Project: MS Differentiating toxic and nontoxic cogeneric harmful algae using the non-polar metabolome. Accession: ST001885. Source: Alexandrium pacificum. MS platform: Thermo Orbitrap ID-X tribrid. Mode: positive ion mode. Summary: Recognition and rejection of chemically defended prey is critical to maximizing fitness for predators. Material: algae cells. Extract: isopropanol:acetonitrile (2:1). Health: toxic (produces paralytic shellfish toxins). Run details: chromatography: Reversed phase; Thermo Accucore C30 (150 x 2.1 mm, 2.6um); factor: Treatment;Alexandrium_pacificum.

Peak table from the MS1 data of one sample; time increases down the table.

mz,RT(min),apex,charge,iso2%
688.588,5.73,8.1e5,1,-
733.609,5.74,4.7e6,1,12
755.591,5.74,2.6e6,1,12
1072.818,5.74,9.0e5,1,-
778.667,5.75,1.6e6,1,18
970.713,5.75,1.1e6,1,22
645.565,5.76,1.9e6,-,-
766.577,5.76,1.4e6,1,-
649.517,5.76,1.3e6,-,-
627.535,5.77,9.0e5,1,-
707.594,5.78,1.1e6,1,-
686.572,5.79,1.7e6,1,-
1038.739,5.80,2.2e6,1,26
1122.833,5.80,1.4e6,1,36
1108.818,5.81,2.1e6,1,30
1066.770,5.81,1.3e6,1,32
672.593,5.83,1.4e6,1,-
644.561,5.84,4.2e6,-,-
758.222,5.85,2.2e6,1,35
616.551,5.85,7.6e5,1,-
568.530,5.86,3.3e6,1,6
610.577,5.86,1.5e6,1,13
523.472,5.87,3.1e6,1,6
540.499,5.87,1.6e6,1,-
545.454,5.87,1.1e6,1,-
615.496,5.88,2.6e6,1,10
507.525,5.89,8.8e5,1,-
436.342,5.92,1.3e6,1,-
636.556,5.94,1.5e6,1,-
1020.729,5.96,7.1e5,1,-
762.603,5.98,1.1e6,1,16
958.771,5.99,1.5e6,1,28
972.786,5.99,1.2e6,1,19
916.724,5.99,1.0e6,1,13
888.693,6.00,1.1e6,1,18
660.556,6.01,1.4e6,1,10
560.504,6.01,7.2e5,1,-
622.650,6.04,7.9e5,1,-
651.532,6.04,4.4e6,1,9
629.550,6.04,4.3e6,1,9
674.608,6.04,2.5e6,1,13
351.253,6.04,2.3e6,1,-
1280.075,6.04,1.4e6,1,36
938.708,6.07,2.1e6,1,13
642.546,6.07,1.0e6,1,13
1008.786,6.08,2.5e6,1,24
614.514,6.08,1.5e6,1,13
966.739,6.08,1.4e6,1,22
1022.802,6.09,1.5e6,1,25
610.541,6.12,1.6e6,1,9
568.566,6.15,4.5e6,1,-
832.606,6.15,1.6e6,1,15
820.606,6.18,1.0e6,1,13
610.624,6.19,4.0e6,1,11
587.549,6.19,9.8e5,1,-
636.556,6.21,1.2e6,1,-
594.546,6.23,8.8e5,1,-
760.609,6.23,8.0e5,1,63
1046.744,6.24,1.1e6,1,28
736.588,6.25,7.2e5,1,16
784.666,6.27,8.4e5,1,14
894.718,6.31,8.8e5,1,31
616.509,6.31,8.1e5,1,-
914.708,6.32,1.5e6,1,-
880.703,6.32,1.2e6,1,18
984.786,6.33,1.3e6,1,25
810.624,6.33,1.2e6,1,-
866.708,6.33,1.2e6,1,18
998.802,6.33,9.4e5,1,29
644.561,6.33,9.3e5,1,-
908.755,6.34,2.1e6,1,18
838.677,6.34,2.1e6,1,15
712.588,6.34,1.9e6,1,-
922.771,6.34,1.3e6,1,24
942.739,6.34,1.0e6,1,-
691.527,6.35,2.3e6,1,11
900.729,6.35,1.5e6,1,20
714.603,6.36,1.2e6,1,14
938.708,6.36,8.2e5,1,-
747.625,6.37,2.3e6,1,-
955.771,6.38,7.3e5,1,25
660.556,6.40,1.3e6,1,14
906.661,6.40,1.2e6,1,18
672.593,6.40,9.9e5,1,-
866.630,6.40,8.8e5,1,-
1022.744,6.41,1.1e6,1,-
978.718,6.41,7.4e5,1,-
1030.749,6.41,7.1e5,-,-
911.745,6.42,3.0e6,1,18
1092.738,6.42,2.2e6,1,25
854.629,6.43,8.9e5,1,21
720.662,6.44,1.2e6,1,17
762.709,6.44,1.0e6,1,-
857.648,6.44,7.7e5,1,-
675.604,6.45,4.0e6,1,11
832.241,6.45,3.1e6,1,37
697.586,6.45,1.9e6,1,-
920.698,6.45,1.3e6,-,-
852.693,6.45,1.2e6,1,-
746.677,6.45,1.1e6,1,-
877.653,6.45,8.6e5,1,-
788.724,6.45,7.5e5,1,-
1160.003,6.46,2.1e6,1,37
701.619,6.47,4.2e6,1,11
591.496,6.47,3.4e6,1,6
586.541,6.47,3.2e6,1,-
872.698,6.47,2.4e6,1,-
723.601,6.47,1.7e6,1,-
1006.750,6.47,7.1e5,1,42
1181.063,6.48,2.0e6,1,47
946.713,6.48,2.0e6,1,-
902.687,6.48,1.5e6,1,-
890.708,6.48,1.5e6,1,18
904.703,6.48,1.4e6,-,-
878.687,6.48,1.4e6,-,-
921.701,6.48,1.3e6,-,-
1028.734,6.48,7.9e5,-,-
750.734,6.48,7.7e5,1,-
888.671,6.48,7.1e5,1,-
1207.079,6.49,2.1e6,1,37
896.698,6.49,2.0e6,1,-
313.274,6.49,1.4e6,1,-
339.289,6.49,1.1e6,-,-
820.667,6.49,9.3e5,1,-
974.744,6.49,9.0e5,-,-
766.635,6.49,8.2e5,1,-
864.693,6.49,7.9e5,1,-
577.519,6.50,1.8e6,1,-
940.724,6.50,1.7e6,1,-
1104.063,6.50,1.1e6,1,-
640.588,6.50,8.0e5,1,-
922.714,6.50,4.0e6,1,-
610.661,6.50,3.5e6,1,12
743.559,6.50,2.0e6,1,12
525.488,6.50,1.8e6,1,-
542.514,6.50,1.5e6,1,-
964.703,6.50,9.5e5,1,26
736.609,6.50,7.8e5,1,-
1010.802,6.50,7.8e5,1,-
927.669,6.50,7.6e5,1,-
903.564,6.51,3.4e6,1,30
535.556,6.51,1.7e6,1,-
648.593,6.51,1.3e6,1,-
643.528,6.51,7.8e5,1,-
622.661,6.51,7.2e5,1,-
638.572,6.52,2.4e6,1,15
579.582,6.52,8.0e5,-,-
918.698,6.53,7.3e5,1,-
856.703,6.54,1.4e6,1,-
895.621,6.54,9.5e5,1,-
662.572,6.55,3.0e6,1,11
1254.866,6.55,2.8e6,1,27
800.604,6.55,1.3e6,-,-
1372.832,6.56,1.0e6,1,30
1355.806,6.56,1.0e6,1,-
877.675,6.56,8.7e5,-,-
1004.734,6.56,7.8e5,1,-
1116.771,6.57,9.5e5,1,-
908.676,6.58,3.2e6,1,23
826.713,6.58,2.2e6,1,14
950.723,6.58,1.6e6,1,26
885.601,6.58,1.4e6,1,-
964.739,6.58,1.1e6,1,-
726.640,6.58,7.6e5,1,-
972.729,6.59,2.2e6,-,-
868.645,6.59,1.6e6,1,24
675.604,6.59,1.1e6,1,-
852.672,6.59,9.2e5,1,-
772.274,6.59,7.3e5,1,-
804.614,6.60,2.6e6,1,-
907.722,6.60,1.4e6,1,25
892.645,6.60,8.2e5,1,-
986.802,6.61,4.5e6,1,22
1000.818,6.61,2.9e6,1,27
944.755,6.61,1.5e6,1,20
876.672,6.61,1.4e6,-,-
856.645,6.61,7.4e5,1,-
921.679,6.61,7.8e5,1,-
756.635,6.61,7.4e5,1,-
864.672,6.61,7.2e5,-,-
568.530,6.62,4.5e6,1,7
638.608,6.62,2.5e6,1,-
596.561,6.62,1.9e6,1,-
652.624,6.62,1.3e6,1,-
573.486,6.62,8.1e5,1,-
479.393,6.62,7.0e5,-,-
800.604,6.63,2.4e6,1,-
886.713,6.63,2.1e6,1,20
903.563,6.63,1.9e6,1,20
814.620,6.63,1.3e6,1,-
928.760,6.63,1.1e6,1,-
295.263,6.63,9.3e5,-,-
1050.833,6.64,3.9e6,1,27
994.771,6.64,1.6e6,1,22
854.687,6.64,1.3e6,-,-
971.695,6.64,9.5e5,1,-
822.682,6.65,2.9e6,1,15
1062.834,6.65,1.2e6,1,28
1076.849,6.65,9.4e5,1,-
1369.822,6.65,7.8e5,1,-
